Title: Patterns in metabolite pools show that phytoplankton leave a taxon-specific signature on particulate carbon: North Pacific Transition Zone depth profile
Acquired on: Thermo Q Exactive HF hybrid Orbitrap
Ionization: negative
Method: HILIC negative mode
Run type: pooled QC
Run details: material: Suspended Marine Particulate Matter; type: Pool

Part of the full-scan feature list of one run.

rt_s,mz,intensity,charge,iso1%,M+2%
666,126.935,7.0e4,-,-,-
666,246.058,4.9e5,1,10,-
666,94.924,3.8e5,-,-,-
666,114.919,3.8e5,-,-,-
666,126.903,3.2e5,-,-,-
666,155.910,2.9e5,-,-,-
666,157.908,2.1e5,-,-,-
666,138.920,1.1e5,-,-,-
666,96.987,7.5e4,-,-,-
666,130.061,4.3e4,-,-,-
667,168.916,2.0e5,-,-,-
667,162.842,1.6e5,-,-,-
667,170.913,1.5e5,-,-,-
667,164.839,1.4e5,-,-,-
667,61.017,1.4e5,-,-,-
667,88.039,9.2e4,-,-,-
667,160.842,8.5e4,-,-,-
667,215.033,7.4e4,-,-,-
668,94.956,4.3e5,-,-,-
668,84.008,4.0e5,-,-,-
668,197.808,2.8e5,-,-,-
668,108.937,2.5e5,-,-,-
668,93.960,1.9e5,-,-,-
668,195.811,1.6e5,-,-,-
668,148.051,1.1e5,-,-,-
668,168.836,7.7e4,-,-,-
668,135.894,5.9e4,-,-,-
669,150.950,2.4e5,-,-,-
669,138.859,1.8e5,-,-,-
669,120.954,1.4e5,-,-,-
669,98.948,1.2e5,-,-,-
669,72.992,7.8e4,-,-,-
669,61.008,7.4e4,-,-,-
670,61.027,1.7e5,-,-,-
670,82.953,1.6e5,-,-,-
670,91.058,9.0e4,-,-,-
670,95.957,7.0e4,-,-,-
671,242.080,2.3e5,-,-,-
671,116.906,1.6e5,-,-,-
671,170.833,1.1e5,-,-,-
672,61.115,4.6e5,-,-,-
672,60.870,4.3e5,-,-,-
672,292.073,4.0e5,-,-,-
672,294.070,1.5e5,-,-,-
672,227.563,1.4e5,-,-,-
672,171.006,1.4e5,-,-,-
672,96.920,9.1e4,-,-,-
672,135.944,5.7e4,-,-,-
673,61.017,4.6e5,-,-,-
673,178.815,4.4e5,-,-,-
673,155.059,2.8e5,-,-,-
673,318.097,2.0e5,-,-,-
673,154.062,1.3e5,-,-,-
674,95.975,1.2e5,-,-,-
675,117.018,9.9e4,-,-,-
675,199.805,9.5e4,-,-,-
675,162.893,8.3e4,-,-,-
675,117.040,6.3e4,-,-,-
676,180.813,2.5e5,-,-,-
676,145.051,2.4e5,-,-,-
676,133.984,1.2e5,-,-,-
676,60.978,9.2e4,-,-,-
676,148.961,8.6e4,-,-,-
677,61.027,2.1e5,-,-,-
677,92.024,1.6e5,-,-,-
678,115.003,2.0e5,-,-,-
678,208.941,9.4e4,-,-,-
678,110.934,9.2e4,-,-,-
678,192.972,7.4e4,-,-,-
678,142.916,4.0e5,-,-,-
678,112.985,3.1e5,-,-,-
678,176.817,2.7e5,-,-,-
678,61.009,1.1e5,-,-,-
678,114.019,5.9e4,-,-,-
679,227.561,1.5e5,-,-,-
679,98.024,1.1e5,-,-,-
679,132.885,7.4e4,-,-,-
680,100.970,1.9e5,-,-,-
682,126.002,2.3e5,-,-,-
683,136.051,1.6e5,-,-,-
683,215.781,1.5e5,-,-,-
683,107.043,9.1e4,-,-,-
684,213.784,2.0e5,-,-,-
684,160.896,6.4e4,-,-,-
685,91.029,3.3e5,-,-,-
685,134.035,2.2e5,-,-,-
685,133.051,2.1e5,-,-,-
685,120.056,2.1e5,-,-,-
685,121.051,1.8e5,-,-,-
685,171.067,1.7e5,-,-,-
685,130.040,1.6e5,-,-,-
685,159.067,1.3e5,-,-,-
685,110.035,9.1e4,-,-,-
685,186.078,8.6e4,-,-,-
685,181.966,8.6e4,-,-,-
685,150.067,8.4e4,-,-,-
685,125.005,7.8e4,-,-,-
685,199.964,6.7e4,-,-,-
685,189.078,6.4e4,-,-,-
686,132.056,4.9e5,-,-,-
686,109.040,4.2e5,-,-,-
686,145.051,3.3e5,-,-,-
686,131.036,2.4e5,-,-,-
686,122.035,1.8e5,-,-,-
686,148.051,1.7e5,-,-,-
686,118.040,1.6e5,-,-,-
686,157.051,1.3e5,-,-,-
687,248.054,2.0e5,-,-,-
687,196.065,1.3e5,-,-,-
687,85.028,1.1e5,-,-,-
688,95.979,7.3e4,-,-,-
689,79.956,1.6e5,-,-,-
689,138.032,7.2e4,-,-,-
690,116.934,3.8e5,-,-,-
690,173.045,7.6e4,-,-,-
691,128.032,3.4e5,-,-,-
691,237.125,1.0e5,-,-,-
692,116.928,3.9e5,-,-,-
692,136.891,3.0e5,-,-,-
692,112.998,1.1e5,-,-,-
692,135.894,1.1e5,-,-,-
692,346.057,9.4e4,-,-,-
693,96.951,7.6e4,-,-,-
693,113.923,7.8e4,-,-,-
693,208.941,7.1e4,-,-,-
693,96.986,6.8e4,-,-,-
695,135.944,1.2e5,-,-,-
696,120.056,9.3e4,-,-,-
696,160.896,9.2e4,-,-,-
696,170.833,8.2e4,-,-,-
697,60.870,5.2e5,-,-,-
697,61.036,2.0e5,-,-,-
697,128.034,8.6e4,-,-,-
697,143.071,7.8e4,-,-,-
699,173.828,1.6e5,-,-,-
699,162.893,1.0e5,-,-,-
699,117.018,1.0e5,-,-,-
699,64.000,7.6e4,-,-,-
699,163.062,7.0e4,-,-,-
700,433.077,3.2e5,-,-,-
700,388.123,3.1e5,-,-,-
700,352.147,3.0e5,-,-,-
700,377.086,2.7e5,-,-,-
700,399.156,1.4e5,-,-,-
700,107.043,8.4e4,-,-,-
700,213.073,6.4e4,-,-,-
701,341.110,2.9e5,-,-,-
701,435.074,2.7e5,-,-,-
701,61.004,1.8e5,-,-,-
701,379.083,1.2e5,-,-,-
701,375.119,1.0e5,-,-,-
702,61.017,4.8e5,-,-,-
702,60.974,1.2e5,-,-,-
702,98.024,7.9e4,-,-,-
702,225.796,7.4e4,-,-,-
703,83.024,4.7e5,-,-,-
703,92.024,2.0e5,-,-,-
703,68.013,1.7e5,-,-,-
703,136.051,1.5e5,-,-,-
703,82.029,1.3e5,-,-,-
703,171.067,1.2e5,-,-,-
703,81.045,1.2e5,-,-,-
703,134.035,1.1e5,-,-,-
703,121.051,1.0e5,-,-,-
703,86.024,9.7e4,-,-,-
703,111.019,9.6e4,-,-,-
703,101.035,9.3e4,-,-,-
703,96.952,8.8e4,-,-,-
703,110.035,7.5e4,-,-,-
704,85.028,9.5e4,-,-,-
704,249.971,7.7e4,-,-,-
704,184.007,1.3e5,-,-,-
705,61.027,2.1e5,-,-,-
705,280.104,1.1e5,-,-,-
706,331.115,2.7e5,-,-,-
706,211.786,1.3e5,-,-,-
706,167.057,1.3e5,-,-,-
706,287.125,8.2e4,-,-,-
707,60.870,5.4e5,-,-,-
707,227.564,1.6e5,-,-,-
707,138.019,1.0e5,-,-,-
708,194.997,1.1e5,-,-,-
709,130.040,1.1e5,-,-,-
709,72.992,8.4e4,-,-,-
709,143.034,7.7e4,-,-,-
710,61.027,2.3e5,-,-,-
710,131.045,1.3e5,-,-,-
710,321.050,1.1e5,-,-,-
711,61.010,1.4e5,-,-,-
711,350.868,1.2e5,-,-,-
712,95.979,7.5e4,-,-,-
713,170.996,1.7e5,-,-,-
713,206.952,8.3e4,-,-,-
714,118.040,1.9e5,-,-,-
714,60.973,1.4e5,-,-,-
715,60.948,2.9e5,-,-,-
716,216.831,9.8e4,-,-,-
717,132.056,2.8e5,-,-,-
717,61.018,1.7e5,-,-,-
717,172.976,1.0e5,-,-,-
717,60.979,1.0e5,-,-,-
718,61.027,2.6e5,-,-,-
718,134.035,1.2e5,-,-,-
718,132.983,5.3e5,-,-,-
718,101.035,1.1e5,-,-,-
718,129.018,1.1e5,-,-,-
718,199.170,7.1e4,-,-,-
719,60.870,5.1e5,-,-,-
719,227.565,1.6e5,-,-,-
719,88.003,1.5e5,-,-,-
719,192.972,9.0e4,-,-,-
721,145.051,2.5e5,-,-,-
721,60.974,1.1e5,-,-,-
721,140.965,1.0e5,-,-,-
721,123.055,1.0e5,-,-,-
722,124.051,8.3e4,-,-,-
723,249.971,8.5e4,-,-,-
724,60.967,5.3e5,-,-,-
724,171.139,1.1e5,-,-,-
724,225.796,9.4e4,-,-,-
726,116.928,5.1e5,-,-,-
727,146.045,2.5e5,-,-,-
727,61.009,1.3e5,-,-,-
727,92.927,1.1e5,-,-,-
728,74.024,3.5e5,-,-,-
728,60.974,1.4e5,-,-,-
729,112.998,8.5e4,-,-,-
730,132.056,5.4e5,-,-,-
730,145.051,3.1e5,-,-,-
730,60.957,3.0e5,-,-,-
730,60.977,1.7e5,-,-,-
730,148.051,1.4e5,-,-,-
731,184.007,9.4e4,-,-,-
731,157.015,9.2e4,-,-,-
732,174.889,4.3e5,-,-,-
732,214.049,2.8e5,-,-,-
733,61.036,2.6e5,-,-,-
733,167.057,9.2e4,-,-,-
733,114.019,8.9e4,-,-,-
733,247.997,8.2e4,-,-,-
734,249.977,2.6e5,-,-,-
735,61.998,2.0e5,-,-,-
736,61.017,4.5e5,-,-,-
736,227.564,1.8e5,-,-,-
736,122.035,1.3e5,-,-,-
738,215.782,8.0e4,-,-,-
739,61.010,1.5e5,-,-,-
739,60.974,1.2e5,-,-,-
739,120.056,9.1e4,-,-,-
740,72.942,1.2e5,-,-,-
740,112.998,8.4e4,-,-,-
741,121.029,5.0e5,-,-,-
741,346.057,4.6e5,-,-,-
743,61.027,2.7e5,-,-,-
745,96.954,8.8e4,-,-,-
745,225.796,8.7e4,-,-,-
746,61.017,5.1e5,-,-,-
746,138.019,1.2e5,-,-,-
746,188.056,7.4e4,-,-,-
746,60.957,2.2e5,-,-,-
746,130.040,1.0e5,-,-,-
746,161.046,8.8e4,-,-,-
747,157.015,1.1e5,-,-,-
747,117.018,8.3e4,-,-,-
748,61.002,4.2e5,-,-,-
748,227.561,2.0e5,-,-,-
748,248.054,1.5e5,-,-,-
749,145.051,3.5e5,-,-,-
749,105.045,1.9e5,-,-,-
749,194.997,1.6e5,-,-,-
749,171.067,1.4e5,-,-,-
749,133.051,1.4e5,-,-,-
749,171.139,1.3e5,-,-,-
749,114.019,1.0e5,-,-,-
750,60.870,4.1e5,-,-,-
750,352.147,2.8e5,-,-,-
750,101.035,1.1e5,-,-,-
751,388.123,2.1e5,-,-,-
751,375.119,1.3e5,-,-,-
752,391.124,3.3e5,-,-,-
753,102.055,4.0e5,-,-,-
753,433.076,2.9e5,-,-,-
753,89.023,2.3e5,-,-,-
754,128.034,3.3e5,-,-,-
754,435.074,2.8e5,-,-,-
754,186.026,2.6e5,-,-,-
754,60.974,1.5e5,-,-,-
754,203.992,8.9e4,-,-,-
755,85.028,7.2e4,-,-,-
756,60.967,5.4e5,-,-,-
756,61.027,2.7e5,-,-,-
758,60.870,5.2e5,-,-,-
759,76.990,4.1e5,-,-,-
760,225.796,1.1e5,-,-,-
761,100.985,1.3e5,-,-,-
761,107.049,6.9e4,-,-,-
762,61.017,5.1e5,-,-,-
762,61.003,2.2e5,-,-,-
762,191.975,1.1e5,-,-,-
763,61.036,2.7e5,-,-,-
763,150.950,2.1e5,-,-,-
763,98.024,1.2e5,-,-,-
764,248.055,9.0e4,-,-,-
765,148.051,2.2e5,-,-,-
765,171.067,1.5e5,-,-,-
765,80.974,9.9e4,-,-,-
766,83.024,5.4e5,-,-,-
766,132.056,4.0e5,-,-,-
766,91.029,3.0e5,-,-,-
766,145.051,2.9e5,-,-,-
766,136.051,2.2e5,-,-,-
766,68.013,1.9e5,-,-,-
766,157.051,1.7e5,-,-,-
766,133.051,1.6e5,-,-,-
766,175.062,1.4e5,-,-,-
766,138.019,1.4e5,-,-,-
766,150.067,1.3e5,-,-,-
766,186.078,1.2e5,-,-,-
766,122.035,1.2e5,-,-,-
766,134.035,1.1e5,-,-,-
766,110.035,1.1e5,-,-,-
766,95.024,1.0e5,-,-,-
766,167.057,9.4e4,-,-,-
767,140.919,3.6e5,-,-,-
767,120.056,2.3e5,-,-,-
767,118.040,1.2e5,-,-,-
767,85.028,8.3e4,-,-,-
768,82.040,1.7e5,-,-,-
768,129.091,1.5e5,-,-,-
768,163.062,1.5e5,-,-,-
768,82.029,1.2e5,-,-,-
768,86.024,1.1e5,-,-,-
769,61.008,1.6e5,-,-,-
769,157.015,1.1e5,-,-,-
769,170.996,9.0e4,-,-,-
770,61.010,1.4e5,-,-,-
770,88.039,1.3e5,-,-,-
770,143.071,1.1e5,-,-,-
771,61.036,1.8e5,-,-,-
771,88.003,1.1e5,-,-,-
772,131.034,1.8e5,-,-,-
772,101.035,1.5e5,-,-,-
774,60.957,3.2e5,-,-,-
774,60.979,1.4e5,-,-,-
774,72.992,1.1e5,-,-,-
775,226.054,1.2e5,-,-,-
776,120.954,1.1e5,-,-,-
777,148.051,2.2e5,-,-,-
777,136.051,1.8e5,-,-,-
777,68.013,1.6e5,-,-,-
777,120.056,1.2e5,-,-,-
777,118.040,1.2e5,-,-,-
777,95.024,1.1e5,-,-,-
777,114.019,1.0e5,-,-,-
777,105.045,1.0e5,-,-,-
778,124.051,1.1e5,-,-,-
780,61.009,1.5e5,-,-,-
780,121.051,1.1e5,-,-,-
781,60.870,4.8e5,-,-,-
781,171.139,1.2e5,-,-,-
781,117.018,9.0e4,-,-,-
782,184.007,1.3e5,-,-,-
782,256.947,1.0e5,-,-,-
783,255.233,3.1e5,-,-,-
783,81.045,1.0e5,-,-,-
784,213.784,1.5e5,-,-,-
784,237.125,7.1e4,-,-,-
785,206.952,1.3e5,-,-,-
785,135.944,1.2e5,-,-,-
785,85.028,1.1e5,-,-,-
785,80.974,9.5e4,-,-,-
786,171.067,1.1e5,-,-,-
787,138.859,9.5e4,-,-,-
787,152.947,9.2e4,-,-,-
789,167.057,8.8e4,-,-,-
790,213.074,9.2e4,-,-,-
790,143.071,8.4e4,-,-,-
791,60.870,4.9e5,-,-,-
791,61.009,1.5e5,-,-,-
791,118.903,1.3e5,-,-,-
792,61.017,4.8e5,-,-,-
792,100.960,6.4e4,-,-,-
793,127.896,2.8e5,-,-,-
793,61.036,2.2e5,-,-,-
795,88.003,1.1e5,-,-,-
795,81.045,1.1e5,-,-,-
795,215.782,6.9e4,-,-,-
796,227.559,1.9e5,-,-,-
797,283.265,2.6e5,-,-,-
797,350.868,1.2e5,-,-,-
798,77.054,3.9e5,-,-,-
798,93.960,1.1e5,-,-,-
798,168.050,9.7e4,-,-,-
799,102.026,1.5e5,-,-,-
800,60.979,1.7e5,-,-,-
800,120.037,1.3e5,-,-,-
800,107.049,6.8e4,-,-,-
801,147.029,1.8e5,-,-,-
801,123.055,1.6e5,-,-,-
801,421.076,8.6e4,-,-,-
